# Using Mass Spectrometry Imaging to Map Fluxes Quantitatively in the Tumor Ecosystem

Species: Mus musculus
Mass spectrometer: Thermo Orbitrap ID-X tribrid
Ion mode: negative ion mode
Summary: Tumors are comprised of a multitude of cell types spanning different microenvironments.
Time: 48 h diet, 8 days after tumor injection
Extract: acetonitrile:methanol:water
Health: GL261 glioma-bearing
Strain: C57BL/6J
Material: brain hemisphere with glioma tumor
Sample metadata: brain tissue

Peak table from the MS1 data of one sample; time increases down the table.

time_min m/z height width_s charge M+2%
9.03 96.009 1.8e3 33 - -
9.03 158.925 1.8e3 17 - -
9.06 87.009 5.6e3 36 - -
9.06 320.978 5.4e3 9 - -
9.06 90.971 4.9e3 46 - -
9.06 129.019 3.1e3 21 - -
9.06 163.025 2.5e3 19 - -
9.06 159.985 1.9e3 9 - -
9.09 116.072 2.3e3 65 - -
9.12 585.048 6.5e3 11 1 23
9.12 117.929 4.6e3 21 - -
9.12 93.019 4.4e3 23 - -
9.12 629.986 4.1e3 15 - -
9.12 173.009 3.6e3 19 - -
9.12 75.009 3.5e3 15 - -
9.12 256.872 3.4e3 32 - -
9.12 591.069 3.4e3 9 - -
9.12 593.076 3.3e3 9 - -
9.12 590.064 3.3e3 11 - -
9.12 589.060 3.0e3 9 - -
9.12 179.029 2.7e3 15 - -
9.12 134.036 2.4e3 8 - -
9.12 278.057 2.3e3 15 - -
9.12 244.871 2.2e3 27 - -
9.12 594.079 2.2e3 9 - -
9.12 588.059 1.8e3 9 - -
9.12 612.757 1.8e3 34 - -
9.16 175.960 9.4e3 9 - -
9.16 157.949 7.0e3 8 - -
9.16 123.902 6.2e3 7 - -
9.16 275.882 5.7e3 23 1 -
9.16 75.962 4.7e3 15 - -
9.16 454.021 3.7e3 11 - -
9.16 272.888 2.7e3 21 - -
9.16 226.861 2.1e3 17 - -
9.16 476.003 1.8e3 15 - -
9.19 76.969 7.0e3 11 - -
9.19 234.920 5.8e3 23 - -
9.19 521.984 5.6e3 11 - -
9.19 116.927 5.1e3 6 - -
9.19 157.123 4.9e3 65 - -
9.19 207.015 3.9e3 31 - -
9.19 237.008 3.5e3 9 - -
9.19 74.025 3.3e3 8 - -
9.19 326.846 3.1e3 13 - -
9.19 334.849 2.3e3 19 - -
9.19 124.040 2.2e3 36 - -
9.22 338.989 1.1e4 9 - -
9.22 105.936 6.9e3 27 - -
9.22 102.056 3.7e3 40 - -
9.22 75.009 3.4e3 33 - -
9.22 107.934 3.1e3 44 - -
9.22 168.991 2.6e3 9 - -
9.22 77.970 2.3e3 25 - -
9.22 724.825 2.3e3 11 - -
9.22 514.952 1.8e3 9 - -
9.25 96.977 6.7e3 85 - -
9.25 106.965 2.2e3 19 - -
9.28 90.971 5.0e3 17 - -
9.31 93.001 3.1e4 19 - -
9.31 112.052 1.8e4 90 - -
9.31 95.980 8.6e3 50 - -
9.31 96.960 7.2e3 17 - -
9.31 116.035 2.1e3 65 - -
9.35 156.942 6.2e3 17 - -
9.35 193.026 4.0e3 27 - -
9.35 87.003 2.7e3 33 - -
9.35 434.833 2.5e3 66 - -
9.38 350.914 2.0e4 56 - -
9.38 89.024 1.2e4 60 - -
9.38 175.960 8.8e3 17 - -
9.38 76.969 8.6e3 23 - -
9.38 570.849 4.2e3 19 - -
9.38 96.009 2.2e3 12 - -
9.38 358.906 1.8e3 37 - -
9.41 105.936 7.5e3 16 - -
9.41 166.054 6.3e3 10 - -
9.41 173.496 5.2e3 19 - -
9.41 100.986 5.0e3 16 - -
9.41 91.040 3.4e3 34 - -
9.41 107.934 3.3e3 10 - -
9.44 158.950 6.5e3 21 - -
9.44 96.960 6.3e3 14 - -
9.44 75.962 4.3e3 12 - -
9.44 98.025 3.9e3 44 - -
9.44 162.982 2.5e3 33 - -
9.44 174.988 2.5e3 6 - -
9.48 88.040 6.8e3 17 - -
9.48 117.929 4.0e3 17 - -
9.48 726.796 3.9e3 48 - -
9.48 74.025 2.6e3 16 - -
9.48 179.056 2.5e3 17 - -
9.51 174.988 8.9e3 8 - -
9.51 125.900 3.9e3 66 - -
9.51 121.029 3.0e3 31 - -
9.51 116.072 2.4e3 27 - -
9.51 173.009 2.4e3 17 - -
9.51 93.009 2.0e3 14 - -
9.54 103.039 3.7e4 10 - -
9.54 760.903 2.3e3 23 - -
9.57 88.040 6.8e3 14 - -
9.57 96.970 6.6e3 8 - -
9.57 85.030 4.2e3 108 - -
9.57 87.003 2.6e3 27 - -
9.60 100.986 5.3e3 10 - -
9.60 157.949 5.0e3 15 - -
9.60 75.962 4.5e3 15 - -
9.60 87.009 4.2e3 10 - -
9.60 107.934 4.2e3 12 - -
9.60 121.041 3.9e3 77 - -
9.60 92.025 3.6e3 80 - -
9.60 91.040 3.2e3 10 - -
9.60 74.025 2.8e3 25 - -
9.60 74.991 2.1e3 23 - -
9.60 115.040 2.1e3 17 - -
9.60 77.970 1.9e3 25 - -
9.60 746.807 1.9e3 60 - -
9.60 748.776 1.8e3 74 - -
9.64 93.001 3.4e4 45 - -
9.64 83.025 5.0e3 10 - -
9.64 178.051 3.6e3 10 - -
9.64 272.934 3.6e3 137 - -
9.64 80.965 2.9e3 16 - -
9.64 461.866 2.4e3 38 - -
9.67 392.877 2.4e4 152 1 -
9.67 550.832 5.6e3 23 - -
9.67 374.866 4.6e3 41 - -
9.67 112.937 4.2e3 8 - -
9.67 101.061 2.1e3 107 - -
9.67 482.845 2.0e3 43 - -
9.67 111.020 1.8e3 37 - -
9.70 96.960 7.3e3 49 - -
9.70 158.950 5.9e3 21 - -
9.70 724.829 3.2e3 104 - -
9.70 560.840 2.9e3 19 - -
9.70 594.793 2.3e3 15 - -
9.70 179.056 2.0e3 19 - -
9.70 127.897 2.0e3 15 - -
9.73 112.937 1.5e4 10 - -
9.73 351.924 5.5e3 65 - -
9.73 93.019 4.3e3 10 - -
9.73 192.023 2.6e3 15 - -
9.73 124.040 2.1e3 41 - -
9.77 99.926 8.5e3 8 - -
9.77 195.906 6.0e3 8 - -
9.77 83.025 5.8e3 21 - -
9.77 172.958 5.6e3 8 - -
9.77 272.883 5.6e3 16 - -
9.77 286.057 4.6e3 10 - -
9.77 480.032 4.3e3 10 - -
9.77 94.979 3.2e3 21 - -
9.77 304.067 3.1e3 10 - -
9.77 114.934 2.9e3 12 - -
9.80 94.980 3.1e4 17 - -
9.80 234.920 7.4e3 47 - -
9.80 549.848 5.0e3 40 - -
9.80 86.974 3.5e3 126 - -
9.83 166.054 6.6e3 21 - -
9.83 144.975 3.7e3 62 - -
9.83 117.019 2.0e3 23 - -
9.83 111.009 1.9e3 50 - -
9.86 320.062 2.0e4 10 1 -
9.86 112.986 1.4e4 54 - -
9.86 328.089 9.7e3 10 - -
9.86 329.093 9.2e3 12 - -
9.86 327.086 8.1e3 10 - -
9.86 175.960 7.7e3 23 - -
9.86 330.096 7.7e3 10 - -
9.86 496.027 6.6e3 12 - -
9.86 302.052 6.5e3 10 - -
9.86 331.099 6.5e3 10 - -
9.86 326.083 5.8e3 10 - -
9.86 505.058 5.0e3 10 - -
9.86 504.054 4.5e3 10 - -
9.86 325.079 4.4e3 10 - -
9.86 88.988 4.4e3 21 - -
9.86 93.019 4.2e3 8 - -
9.86 309.075 3.3e3 10 - -
9.86 503.050 3.3e3 10 - -
9.86 506.060 3.2e3 10 - -
9.86 502.047 3.0e3 12 - -
9.86 313.089 2.8e3 10 - -
9.86 310.079 2.6e3 10 - -
9.86 507.063 2.1e3 10 - -
9.86 118.918 2.1e3 17 - -
9.89 173.495 5.2e3 41 - -
9.89 311.082 4.0e3 12 - -
9.89 312.085 3.5e3 10 - -
9.89 192.023 2.6e3 19 - -
9.89 594.794 2.4e3 27 - -
9.89 308.072 2.3e3 10 - -
9.89 324.076 2.0e3 10 - -
9.89 173.009 2.0e3 51 - -
9.93 154.947 2.3e3 33 - -
9.93 116.072 2.1e3 27 - -
9.93 116.959 1.8e3 23 - -
9.93 632.780 1.7e3 52 - -
9.96 157.123 5.2e3 83 - -
9.96 93.019 5.1e3 35 - -
9.96 117.929 4.5e3 23 - -
